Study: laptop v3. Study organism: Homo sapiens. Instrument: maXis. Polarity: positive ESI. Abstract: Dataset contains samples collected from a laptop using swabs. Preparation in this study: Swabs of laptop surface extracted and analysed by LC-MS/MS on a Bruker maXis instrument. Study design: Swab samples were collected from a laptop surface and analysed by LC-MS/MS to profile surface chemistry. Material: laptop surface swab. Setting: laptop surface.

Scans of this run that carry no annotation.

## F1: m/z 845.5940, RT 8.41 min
Strong (25-100%)	843.5663 845.5937
Medium (5-25%)	129.9844 191.1142 193.0847 207.0982 226.9561 233.0843 289.1385 301.1797 333.1681 429.2681 431.2658 433.2129 459.2523 481.9048 545.4169 547.4481 561.2870 568.2996 619.3989 635.3861 640.4786 640.9188 645.4356 647.4520 732.4142 746.5250 785.5539 808.0044 808.5778 809.0461 818.0284 841.5505 842.0944 842.5993

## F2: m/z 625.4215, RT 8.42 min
Strong (25-100%)	173.1535 625.4244
Medium (5-25%)	102.0884 107.9648 115.1134 173.1929 185.1372 214.1591 226.9531 243.1881 289.2366 290.2621 314.1957 345.2041 369.2165 427.2969 429.2802 430.2899 445.3205 485.3979 559.3856 561.4097 572.3978 581.4051 589.4269 602.4018 602.9463 619.4533 621.4865 622.3121 623.4392

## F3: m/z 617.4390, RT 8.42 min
Strong (25-100%)	333.1659 615.4328 615.4783 617.4419
Medium (5-25%)	111.0833 176.2285 191.1087 221.0907 223.0935 226.9415 236.8546 261.1472 271.1688 277.1476 307.1960 328.0019 334.1713 335.1747 343.2348 359.1856 359.2072 361.1936 362.1887 364.2209 371.2214 417.3688 494.3566 502.1307 527.4017 545.4169 546.3553 546.4157 581.4003 596.8974 615.5262

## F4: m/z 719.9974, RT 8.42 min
Strong (25-100%)	640.4357 717.4946 719.9956
Medium (5-25%)	134.9979 158.9716 184.8928 203.1454 226.9527 311.0141 318.1840 362.2493 377.2326 403.2161 406.3084 501.3958 505.3931 555.1140 563.4396 567.5793 594.0250 620.4305 632.4939 639.4776 640.9344 641.4497 642.3923 649.4946 651.4917 679.1234 685.9603 697.4176 716.5188 716.9685 717.6026 718.0963 718.4269

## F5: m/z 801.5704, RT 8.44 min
Strong (25-100%)	801.5701
Medium (5-25%)	799.5385
Weak (0-5%)	158.9656 226.9540 295.1556 307.1613 335.2141 361.1952 365.2371 433.2371 443.2521 443.2814 455.2761 492.2827 515.3467 519.3026 542.4346 543.3191 548.3478 561.4309 601.3867 618.4384 653.4656 671.4698 685.5045 711.3273 730.4611 742.2074 745.5101 752.0012 779.8254 798.5384 799.0268 799.5790 799.8842 800.0140

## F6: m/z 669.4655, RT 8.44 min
Strong (25-100%)	640.4418 669.4690
Medium (5-25%)	226.9495 265.9668 362.9331 411.2567 469.9212 535.3948 632.4214 640.9396 649.4461 666.5106 667.4540
Weak (0-5%)	158.9664 173.0959 233.1568 249.9097 303.1910 311.2921 316.2287 345.2387 387.2148 418.2542 437.1903 533.2576 561.4982 632.9486 640.2764 649.1039 658.5023 666.4382 666.4941 666.9370 667.1340 667.3729

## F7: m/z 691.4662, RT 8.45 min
Strong (25-100%)	688.4736 689.4930 691.4711
Medium (5-25%)	105.1098 226.9537 251.1276 265.9575 265.9623 295.0990 389.2482 404.9123 405.2404 421.9184 433.2473 450.0936 536.3937 556.1959 560.6974 575.4260 601.8864 625.4004 633.4770 636.4633 638.4061 640.4365 640.9412 641.4575 651.4746 655.9637 658.0585 673.0836 687.9370 688.3482 688.9680 689.7743

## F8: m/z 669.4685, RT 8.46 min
Strong (25-100%)	669.4655
Medium (5-25%)	226.9508 640.4447 640.9392
Weak (0-5%)	109.0666 111.0860 149.0551 261.1065 265.9667 309.3257 329.1620 333.9448 362.9492 385.1867 388.2484 401.9269 417.2245 468.2739 475.9426 493.4039 600.8234 633.0817 643.9749 645.6512 648.3470 649.1158 664.0554 666.4371 666.4948 666.9316 667.4708

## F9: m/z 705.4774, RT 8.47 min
Strong (25-100%)	226.9507 669.4709 669.9626 703.5074 705.4735
Medium (5-25%)	158.9661 213.1855 265.9671 309.7001 362.2165 362.9303 365.1363 375.2245 418.2257 420.2696 430.9208 450.7773 523.2764 545.4207 547.3450 593.2344 603.8979 624.0585 640.4370 663.4474 669.1018 670.2133 670.4668 693.4210 701.4238 701.5196 702.4930 702.5034 702.8063 702.9570 703.7699

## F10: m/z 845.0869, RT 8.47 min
Strong (25-100%)	843.5569 845.0825
Medium (5-25%)	108.8777 120.9881 129.9827 143.0930 149.0940 165.0964 197.1172 215.0855 226.9510 255.0628 265.9559 361.2332 475.2921 508.4008 551.3857 553.3484 561.3311 571.4105 587.3346 663.5482 731.6870 765.4473 779.5322 808.5630 813.5576 815.5495 815.8732 826.1514 829.5498 838.3525 841.5433 841.5970 842.5588 843.4671

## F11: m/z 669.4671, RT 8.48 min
Strong (25-100%)	669.4670
Weak (0-5%)	158.9656 177.1138 226.9519 235.1317 265.9614 283.2682 311.2946 362.9322 378.2526 417.2249 632.4415 640.4529 640.9466 643.7628 644.0779 653.4204 666.4684 666.7744 667.4556 667.4684

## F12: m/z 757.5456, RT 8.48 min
Strong (25-100%)	757.5461
Medium (5-25%)	129.9917 345.2045 401.2312 501.2903 503.2941 755.5092
Weak (0-5%)	200.9520 219.0081 224.1374 226.9546 263.1316 265.9599 272.9331 359.2089 362.9291 402.2246 403.2478 430.2544 431.2633 447.2720 463.4118 502.2836 511.3825 557.3541 557.4492 627.4762 632.0020 635.8970 660.4660 667.1390 702.9892 726.0080 727.0853 739.4586 755.6722

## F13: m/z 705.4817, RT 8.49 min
Strong (25-100%)	226.9515 669.4699 669.9708 670.4680 703.5111 705.4797
Medium (5-25%)	158.9610 216.9238 249.1780 265.1611 265.9607 285.9924 312.8893 329.2957 352.2373 362.9272 365.1387 421.2366 421.2733 430.9205 440.9655 446.2690 502.0279 615.4952 640.4464 658.4128 659.0694 666.9233 670.9720 671.4755 684.4290 701.4941 702.1406 702.4980 702.7896 703.1255

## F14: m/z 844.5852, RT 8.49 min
Strong (25-100%)	844.5801
Medium (5-25%)	95.1175 106.0682 137.0618 189.0501 200.9548 226.9518 265.9612 293.0805 331.2399 362.9293 365.1310 381.2206 393.2484 479.3445 482.3236 489.3096 616.8920 636.9354 662.7601 723.7863 774.0429 777.5922 799.1937 808.0710 809.0301 815.5217 824.3413 836.0278 840.5060 840.8445 841.1489 841.5797 841.6085 842.6509 843.0510

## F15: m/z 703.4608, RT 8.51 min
Strong (25-100%)	226.9534 669.4664 669.9653 670.4688
Medium (5-25%)	362.9285 417.2190 418.2276 430.9153 670.9666 683.7737 700.4993 701.4909
Weak (0-5%)	265.9613 287.1496 294.9344 419.2474 420.2408 421.2263 445.2599 447.2654 519.7841 578.3203 589.0667 607.4384 633.4211 658.4203 659.4360 671.3788 671.4603 672.7943 684.1837 691.3852 701.5684

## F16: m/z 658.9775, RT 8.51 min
Strong (25-100%)	115.1098 173.1546 185.1372 214.1573 231.1913 363.2355 371.2393 401.2251 402.2361 445.3150 487.3256 509.3828 655.4551 655.5159 656.9475 657.4771
Medium (5-25%)	115.1334 142.9455 156.9321 206.1402 226.9860 265.9609 289.2298 355.8772 395.8071 592.4855 610.4482 627.8688 639.3657 639.8132 642.6530 655.4922 655.9202

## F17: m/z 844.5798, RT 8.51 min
Strong (25-100%)	844.5854
Medium (5-25%)	151.1110 158.9572 186.1003 191.9091 226.9546 265.9607 266.1686 327.1519 346.8908 362.9186 365.1357 421.1747 430.9071 479.3754 532.4219 602.4373 669.4614 686.8336 774.8441 810.2482 818.5727 819.1815 827.2600 836.1081 841.0657 841.5848 841.6039 842.0275 842.5637 843.0515

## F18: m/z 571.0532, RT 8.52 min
Strong (25-100%)	158.9689 226.9524 265.9675 315.1533 500.3712 505.3893 506.3879 569.4192 571.0520
Medium (5-25%)	47.0244 175.1160 180.9339 181.2015 197.9666 227.1868 235.1984 252.8983 305.9600 316.1588 318.2082 351.2709 414.3820 445.3097 475.3655 485.2050 503.2219 547.7256 568.4155 569.3356

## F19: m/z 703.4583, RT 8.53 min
Strong (25-100%)	669.4644 669.9661 670.4671
Medium (5-25%)	226.9515 668.4530 670.9694 701.4977
Weak (0-5%)	158.9661 265.9587 294.9345 362.9207 365.1380 430.9095 668.3210 668.9362 669.6069 669.6541 671.4777 700.4545

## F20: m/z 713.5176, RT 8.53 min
Strong (25-100%)	713.5110
Medium (5-25%)	158.9679 226.9523 265.9627 389.2711 622.5981 629.4092 669.4636 669.9690 670.4670 711.5679
Weak (0-5%)	131.0871 141.0593 160.1290 171.1391 308.0467 317.1908 345.1964 355.2395 411.1876 413.2627 417.2335 430.2740 542.3315 549.4162 589.0179 605.9217 616.2389 677.4229 695.4977 711.4737

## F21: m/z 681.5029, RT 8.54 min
Strong (25-100%)	96.0913 173.1500 185.1303 214.1443 267.1150 279.9510 299.1773 329.2156 337.1032 341.0565 361.2385 401.2357 411.9742 461.0339 474.2690 613.4805 614.4659 624.1520 635.6099 647.4637 647.9381 658.4351 661.7352 677.8318 678.1933 678.4873 678.9542 679.1059 679.3762 679.4590 679.5069 681.5043

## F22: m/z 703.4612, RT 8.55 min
Strong (25-100%)	669.4659 669.9681 670.4683
Medium (5-25%)	670.9706
Weak (0-5%)	226.9524 417.2226 430.9122 668.4586 668.9518 671.4710 701.4932

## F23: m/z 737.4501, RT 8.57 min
Strong (25-100%)	669.4669 669.9690 670.4682 734.4951 735.4899
Medium (5-25%)	129.9876 226.9539 265.9675 266.0096 289.1378 319.2070 362.9269 401.9395 430.9155 431.0045 511.4310 589.1339 648.2145 668.9056 670.9563 696.4446 697.4840 699.4600 700.4279 700.9648 705.4837 710.9796 713.1821 724.4750 733.4971 733.5178 734.6264 735.2780 735.5516

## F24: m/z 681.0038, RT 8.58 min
Strong (25-100%)	119.0818 185.1353 214.1560 217.1285 250.7179 267.1192 267.1589 301.1721 357.2050 365.1297 401.2341 418.2619 504.3553 567.3364 623.7102 625.7529 632.4027 634.0971 647.9327 650.4542 660.3807 676.6626 677.4562 677.5092 677.9548 678.1005 678.3855 678.4572 678.6762 678.9496 679.3549 679.4800

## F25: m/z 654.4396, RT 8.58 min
Strong (25-100%)	115.1104 173.1543 214.1535 231.1944 243.1791 371.2438 401.2264 429.2723 651.5115 654.4398
Medium (5-25%)	157.1214 185.1365 226.9532 227.1327 313.1935 340.2529 369.2687 411.3675 427.3109 485.3438 487.3220 593.4081 618.9422 652.4278 652.4570 652.5337 652.7411 652.9263

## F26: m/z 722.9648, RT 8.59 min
Strong (25-100%)	669.9648 685.4357 686.4385
Medium (5-25%)	90.9803 141.0995 226.9536 243.9555 267.2694 397.2779 397.3354 447.8953 582.3630 645.5848 661.4440 669.4652 670.4691 670.5377 670.9750 684.6412 687.9764 691.4690 697.4194 698.1355 698.8555 702.4819 703.4520 707.4658 719.4847 719.5609 719.7250 719.8264 720.4898 720.9221 720.9749 721.0140

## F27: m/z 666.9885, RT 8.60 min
Strong (25-100%)	173.1557 226.9530 664.4508

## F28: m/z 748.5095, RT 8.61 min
Strong (25-100%)	226.9532 669.4671 669.9667 670.4610 709.3868 745.5231 746.5202 748.5175
Medium (5-25%)	243.9385 294.2078 410.2448 411.2563 476.0115 494.7559 619.4320 668.4622 677.9408 681.4815 681.7774 689.9426 710.5419 711.3618 716.8153 722.2664 722.7849 723.4919 724.0471 727.4638 732.5846 736.9787 744.9990 745.5823 745.9839 746.1572 746.7911 746.9868

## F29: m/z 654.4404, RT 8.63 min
Strong (25-100%)	173.1536 231.1915 371.2434 401.2263 445.3066 487.3253 654.4406
Medium (5-25%)	115.1136 163.0003 185.1410 214.1556 226.9511 243.1743 311.2162 328.1921 329.2195 359.2634 369.2599 372.2548 387.2761 402.2376 427.3051 450.5491 503.3466 505.3430 545.3475 601.4172 629.7487 634.9038 651.4695 651.5105 652.4944 652.7523

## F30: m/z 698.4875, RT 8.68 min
Strong (25-100%)	698.4877
Medium (5-25%)	226.9522 430.9168 669.4721 669.9691 696.9727
Weak (0-5%)	158.9641 199.1522 267.1350 309.9037 362.9223 427.0969 429.3342 443.2526 498.8982 608.5888 617.8804 631.4417 669.5634 670.4688 676.7726 681.2650 687.4706 695.3725 695.4755 695.5106 696.4811 696.5330 696.8049 696.8923

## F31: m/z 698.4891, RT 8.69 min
Strong (25-100%)	698.4891
Medium (5-25%)	158.9616 226.9522 417.2231 669.4670 669.9642
Weak (0-5%)	107.0844 111.0192 261.7082 313.2450 352.2302 362.9277 415.2011 418.2510 429.2615 430.9081 443.3451 547.8253 561.4239 618.2319 629.4384 633.4663 634.9103 638.7892 659.5576 661.9575 670.9766 673.4350 673.8847 679.1548 679.4251 679.6938 695.4685 695.5166 696.1098 696.4775

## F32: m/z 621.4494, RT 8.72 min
Strong (25-100%)	619.4468 621.4496
Medium (5-25%)	90.9765 113.0562 142.0791 146.0695 154.0978 164.9222 165.1013 181.9436 183.1230 211.0964 218.8312 226.9560 227.1268 237.9969 278.3068 280.9868 297.9131 333.2145 341.1632 362.9527 433.3459 434.3524 464.2676 482.8033 501.7465 531.3854 531.4174 549.3653 556.7067 600.3989 605.8731 618.4482 618.7148 618.7642

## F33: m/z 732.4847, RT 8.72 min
Strong (25-100%)	698.4857 698.9919 699.4906
Medium (5-25%)	205.0625 216.9996 226.9531 239.1302 265.9626 322.9395 341.1595 417.2257 430.9092 501.2656 518.6830 532.4034 601.4479 626.2853 651.6415 696.8018 696.9382 697.4715 697.9718 698.5580 699.8967 699.9930 700.0735 702.4241 709.7843 711.4752 712.1542 728.7525 729.5239 729.9801 730.5319

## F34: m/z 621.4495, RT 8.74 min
Strong (25-100%)	621.4479
Medium (5-25%)	102.0882 125.0636 129.9910 153.0938 164.9206 211.0940 217.0787 241.1299 241.1947 265.9528 369.1957 433.3581 619.4542
Weak (0-5%)	111.0775 120.0929 145.1266 156.9794 162.1357 164.0733 165.9122 195.1121 212.1066 226.9410 239.1486 255.1547 277.1768 318.7830 343.2340 357.3303 363.2141 433.3467 435.3626 600.7303 604.9484 619.7687

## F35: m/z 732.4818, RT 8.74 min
Strong (25-100%)	698.4896 698.9864 699.4887
Medium (5-25%)	226.9495 353.1553 362.9324 644.4287 699.0969 699.9981 700.4966 729.0075 729.5334 729.6435 729.9747 730.4612 730.5474 730.9665
Weak (0-5%)	157.1065 158.9762 246.1485 302.9484 411.3653 430.9055 558.8340 669.0811 693.5146 697.4874 697.9801 698.5910 698.7753 711.4752 713.1330 716.0172 728.5775 730.5310

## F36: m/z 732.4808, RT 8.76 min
Strong (25-100%)	698.4860 698.9883 699.4943
Medium (5-25%)	265.9615 699.9947 700.4858
Weak (0-5%)	158.9670 226.9561 475.3091 481.3539 577.9855 697.4773 698.6531 699.1186 708.1006 729.5102 730.4650 730.9517 732.4905

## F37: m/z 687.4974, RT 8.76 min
Strong (25-100%)	115.1083 173.1538 185.1300 214.1590 231.1975 233.1766 429.2834 683.9589 684.4814 684.9645 685.4343 685.5032 687.5015
Medium (5-25%)	144.9398 164.9170 174.1523 226.9528 271.9253 304.9973 311.2261 347.2204 401.2210 543.3790 548.3404 600.1066 620.5294 683.4638 684.0875 684.2927 684.6353 685.6279

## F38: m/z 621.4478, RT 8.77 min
Strong (25-100%)	164.9202 195.1037 619.4523 621.4531
Medium (5-25%)	105.0710 142.9431 158.9787 175.0449 215.0649 221.0724 221.1227 226.1270 316.1789 316.9962 327.2093 361.2397 362.9489 363.1838 366.2483 427.2111 433.5057 483.3671 494.3226 502.2766 508.3331 545.4063 550.3351 571.3076 572.5344 579.3726 581.3654 586.3622 589.4285 617.9780 618.0719 618.7543

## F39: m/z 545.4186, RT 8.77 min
Strong (25-100%)	233.1140 234.1162 263.1604 545.4170
Medium (5-25%)	95.0824 120.1299 129.9831 146.0359 155.0595 200.0254 217.0728 226.9440 231.2054 235.1263 236.1232 238.9518 252.8729 260.1304 261.1609 261.1866 270.2357 270.2815 291.1836 292.3112 320.9487 324.2881 331.1923 375.2415 386.7881 450.0637 511.8269 522.3076 543.3325 543.3742 543.4113 543.4716

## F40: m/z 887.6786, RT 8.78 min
Strong (25-100%)	887.6790
Weak (0-5%)	158.9587 197.9778 204.9116 226.9501 234.9118 247.0165 265.9545 265.9772 266.9639 271.9202 291.1870 337.1607 337.2009 365.1496 430.9097 459.0169 515.3327 629.3942 631.4305 633.4225 659.4288 659.5175 669.9913 690.9668 774.5450 803.5515 807.2679 831.5948 839.2213 840.2297 863.7117 883.5722 883.6486 884.6412 885.6171
